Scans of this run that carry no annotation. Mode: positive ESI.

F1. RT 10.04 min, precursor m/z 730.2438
strong (>30%): 184.071 589.555 590.560
medium (5-30%): 306.280 307.301 337.274 338.275 339.284 591.562 727.467 727.969 728.480
weak (<5%): 85.099 601.512

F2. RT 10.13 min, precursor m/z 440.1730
strong (>30%): 199.964
medium (5-30%): 165.976 166.986 167.993 200.967 201.960 253.975 271.985 440.172
weak (<5%): 105.000 167.968 169.990 255.973 273.984

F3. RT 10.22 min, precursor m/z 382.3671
strong (>30%): 88.075 382.368

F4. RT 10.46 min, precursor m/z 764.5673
strong (>30%): 184.072 764.566
medium (5-30%): 185.075
weak (<5%): 124.999 284.812 627.526 761.553 762.538

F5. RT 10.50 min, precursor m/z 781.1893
strong (>30%): 781.188
medium (5-30%): 184.072 223.063 285.009 299.062 300.058 301.059 355.070 356.070 357.067 359.026 360.027 361.024
weak (<5%): 371.102

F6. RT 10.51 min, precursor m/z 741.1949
strong (>30%): 239.093 262.253 299.061 359.028 415.038
medium (5-30%): 149.045 167.055 225.041 281.052 300.060 344.977 355.070 360.027 544.514

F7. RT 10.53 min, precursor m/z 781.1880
strong (>30%): 184.072 781.186
medium (5-30%): 299.067 355.070 356.072 357.065
weak (<5%): 185.075 196.078 285.004 287.013 300.060 373.103 777.544 778.535

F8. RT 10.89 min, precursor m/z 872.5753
strong (>30%): 872.577
weak (<5%): 417.244 418.247 475.292 707.449 869.604

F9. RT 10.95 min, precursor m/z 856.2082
strong (>30%): 856.209
medium (5-30%): 299.059 300.061 301.063 355.070 356.071 357.068 358.069 359.022 361.028 371.100 373.101 431.083 685.536

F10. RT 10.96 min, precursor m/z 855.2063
strong (>30%): 355.068 356.068 357.066 855.208
medium (5-30%): 223.061 285.008 299.062 301.062 359.030 360.028 361.024 371.097 373.094 685.535

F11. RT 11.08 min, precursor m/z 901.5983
strong (>30%): 901.600
weak (<5%): 533.322 899.633

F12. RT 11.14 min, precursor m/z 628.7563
strong (>30%): 628.761
medium (5-30%): 375.246

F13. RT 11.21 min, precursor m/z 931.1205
strong (>30%): 931.120
weak (<5%): 87.045 99.080 203.126 475.287 637.478 765.493 803.570 928.646

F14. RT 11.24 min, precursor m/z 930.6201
strong (>30%): 930.619
weak (<5%): 200.117 417.245 475.286 533.341 707.454 928.131

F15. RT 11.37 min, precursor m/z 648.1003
strong (>30%): 648.097
medium (5-30%): 313.206 506.334 632.092 645.494 645.556 646.486 646.539

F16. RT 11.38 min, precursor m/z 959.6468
strong (>30%): 959.640
medium (5-30%): 955.648 956.631 957.639
weak (<5%): 200.122 533.328 591.368 650.410 707.459 791.583 823.550 957.172

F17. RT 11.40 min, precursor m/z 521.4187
strong (>30%): 521.418

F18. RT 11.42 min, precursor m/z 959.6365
strong (>30%): 959.639
weak (<5%): 87.045 417.245 475.291 591.393 707.452 791.587 823.531 881.578 955.636 956.616 957.159

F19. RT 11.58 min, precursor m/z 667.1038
strong (>30%): 667.105
medium (5-30%): 537.392 538.412 539.358 651.430 651.787

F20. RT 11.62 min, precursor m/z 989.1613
strong (>30%): 989.160
medium (5-30%): 987.201
weak (<5%): 307.258 533.327 649.424 823.561 986.167 986.690

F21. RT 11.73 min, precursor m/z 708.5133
strong (>30%): 495.264 551.328 552.329 607.392 608.401 663.455 664.456
medium (5-30%): 439.201 440.212 496.271 553.335 609.401 665.462 686.118

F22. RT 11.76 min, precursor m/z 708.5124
strong (>30%): 495.267 551.328 552.332 607.392 608.395 663.454 664.457
medium (5-30%): 439.202 496.268 497.272 553.333 609.395 665.457
weak (<5%): 440.207

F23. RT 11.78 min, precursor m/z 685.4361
strong (>30%): 685.436

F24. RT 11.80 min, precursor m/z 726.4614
strong (>30%): 685.436 686.440
medium (5-30%): 687.444
weak (<5%): 688.446 726.466

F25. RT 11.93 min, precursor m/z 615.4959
strong (>30%): 613.481 615.494
medium (5-30%): 559.517
weak (<5%): 158.967 560.537 613.389

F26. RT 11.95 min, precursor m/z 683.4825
strong (>30%): 615.496 616.499
medium (5-30%): 90.977 617.502
weak (<5%): 301.204 496.269 551.337 559.524 607.398 615.589

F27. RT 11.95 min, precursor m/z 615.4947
strong (>30%): 613.478 615.495
medium (5-30%): 559.511
weak (<5%): 612.904

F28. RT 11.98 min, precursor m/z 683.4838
strong (>30%): 615.495 616.500
medium (5-30%): 90.977 617.508
weak (<5%): 496.267 551.325 618.504

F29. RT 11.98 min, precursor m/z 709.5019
strong (>30%): 641.513 642.514
medium (5-30%): 551.330 607.389 643.520 663.453 705.796 706.134 706.464
weak (<5%): 495.267 552.343 608.394 664.461 690.800

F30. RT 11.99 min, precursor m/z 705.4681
strong (>30%): 641.512 705.462
medium (5-30%): 495.267 551.339 607.390 642.512 663.454
weak (<5%): 417.254 608.389 690.130 690.802 702.521

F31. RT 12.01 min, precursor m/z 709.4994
strong (>30%): 641.512 642.515
medium (5-30%): 643.519 663.454 705.798 706.136 706.468
weak (<5%): 90.975 495.266 551.329 607.390 608.399 664.457 706.805

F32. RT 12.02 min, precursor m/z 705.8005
strong (>30%): 641.510 705.799
medium (5-30%): 495.265 551.335 607.387 642.512 663.456
weak (<5%): 533.326 552.332 608.397 690.136 690.467 690.798 703.541

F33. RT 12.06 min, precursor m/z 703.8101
strong (>30%): 551.319 607.376 615.490 616.504 641.502 663.463 690.130 690.463 690.795 691.128 701.415

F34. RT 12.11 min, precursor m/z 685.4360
strong (>30%): 615.496 685.436
medium (5-30%): 616.497
weak (<5%): 90.976 617.493 683.452

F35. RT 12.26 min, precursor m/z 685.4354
strong (>30%): 685.436
medium (5-30%): 615.484
weak (<5%): 683.447

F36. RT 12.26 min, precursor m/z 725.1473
strong (>30%): 685.435 725.146
medium (5-30%): 148.998 686.438 687.439 709.806 723.490
weak (<5%): 597.489

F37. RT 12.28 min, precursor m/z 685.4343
strong (>30%): 685.437
medium (5-30%): 683.438
weak (<5%): 107.968 682.488

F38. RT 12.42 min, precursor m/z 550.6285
strong (>30%): 550.630
weak (<5%): 298.351

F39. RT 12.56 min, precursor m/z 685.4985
strong (>30%): 617.512 618.512
medium (5-30%): 619.517
weak (<5%): 90.976 619.465 682.569 683.435

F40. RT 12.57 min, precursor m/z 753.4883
strong (>30%): 617.511 618.514
medium (5-30%): 619.515
weak (<5%): 90.978 617.426 690.614

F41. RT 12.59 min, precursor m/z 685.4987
strong (>30%): 617.510 618.514
medium (5-30%): 90.976 619.516
weak (<5%): 301.203 327.229 617.377 620.516 682.574 683.428

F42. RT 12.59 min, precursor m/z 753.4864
strong (>30%): 617.512 618.513
medium (5-30%): 619.524 690.595
weak (<5%): 158.960

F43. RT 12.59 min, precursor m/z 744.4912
strong (>30%): 617.513 744.494
medium (5-30%): 148.996 394.245 533.314 618.511 725.496 728.813 729.165

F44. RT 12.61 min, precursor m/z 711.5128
strong (>30%): 643.526 644.530
medium (5-30%): 645.532
weak (<5%): 90.978 646.538

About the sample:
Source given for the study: food metagenome
Mass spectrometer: maXis
Preparation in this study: Ethanol extraction; C18 reversed-phase UHPLC; Bruker maXis Impact QTOF, positive polarity, LC-MS and LC-MS/MS.
Study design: Untargeted metabolomics of food samples from an Amazonian community along an urbanization gradient, compared with foods from a New York setting. Foods were extracted in ethanol and profiled by LC-MS/MS; no intervention design.
Sample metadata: method: C18 RP-UHPLC, maXis Impact, positive mode; food: Maoco; extract: ethanol; setting: Amazon food; material: food
Project: UrbanizationGradient Foods
Accession: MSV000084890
